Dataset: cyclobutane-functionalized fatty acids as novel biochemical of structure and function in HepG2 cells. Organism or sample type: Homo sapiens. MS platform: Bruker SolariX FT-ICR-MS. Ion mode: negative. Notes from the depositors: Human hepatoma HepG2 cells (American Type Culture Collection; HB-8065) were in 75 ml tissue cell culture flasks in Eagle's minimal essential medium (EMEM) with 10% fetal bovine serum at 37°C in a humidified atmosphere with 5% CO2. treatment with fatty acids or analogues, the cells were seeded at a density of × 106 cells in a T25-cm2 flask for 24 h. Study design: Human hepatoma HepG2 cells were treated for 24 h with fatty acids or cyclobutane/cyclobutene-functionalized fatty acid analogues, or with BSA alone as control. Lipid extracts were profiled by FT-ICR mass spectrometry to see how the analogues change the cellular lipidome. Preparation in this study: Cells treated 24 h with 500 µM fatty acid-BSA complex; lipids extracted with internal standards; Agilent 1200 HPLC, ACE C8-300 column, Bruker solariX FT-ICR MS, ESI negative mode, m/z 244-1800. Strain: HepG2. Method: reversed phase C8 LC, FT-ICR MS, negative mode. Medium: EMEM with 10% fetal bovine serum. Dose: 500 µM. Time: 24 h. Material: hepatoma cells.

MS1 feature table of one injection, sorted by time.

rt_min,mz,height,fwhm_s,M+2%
42.15,830.591,1.1e5,24,-
42.16,778.532,1.3e5,5,-
42.19,858.655,9.9e4,13,-
42.19,899.556,9.1e4,10,-
42.27,742.523,8.9e4,10,-
42.37,1373.881,9.8e4,10,-
42.38,459.196,8.0e4,17,-
42.41,827.082,1.3e5,12,-
42.43,1449.915,8.9e4,6,-
42.44,793.514,7.3e4,12,-
42.46,830.549,1.2e5,13,-
42.47,981.098,1.0e5,11,-
42.49,778.531,1.2e5,17,-
42.49,844.511,1.1e5,6,-
42.55,830.591,1.0e5,14,-
42.59,899.557,7.2e4,13,-
42.61,764.504,7.7e4,4,-
42.62,794.551,9.7e4,15,-
42.73,807.574,8.3e4,6,-
42.79,830.549,1.3e5,7,-
42.79,855.571,1.1e5,8,-
42.80,768.536,1.1e5,25,-
42.85,459.196,9.3e4,7,-
42.88,1423.899,1.5e5,12,-
42.89,870.524,9.8e4,7,-
42.98,807.573,8.6e4,6,-
43.00,1451.929,1.1e5,6,-
43.04,898.555,1.2e5,6,-
43.06,830.549,1.2e5,8,-
43.06,804.545,1.1e5,9,-
43.07,747.549,1.1e5,6,-
43.07,459.197,9.8e4,6,-
43.27,847.558,9.9e4,5,-
43.28,1426.913,1.0e5,6,-
43.33,1423.895,1.1e5,11,-
43.34,830.590,8.9e4,15,-
43.36,1425.911,1.4e5,22,-
43.36,804.545,7.7e4,5,-
43.39,671.067,1.3e5,31,-
43.39,1373.884,9.9e4,7,-
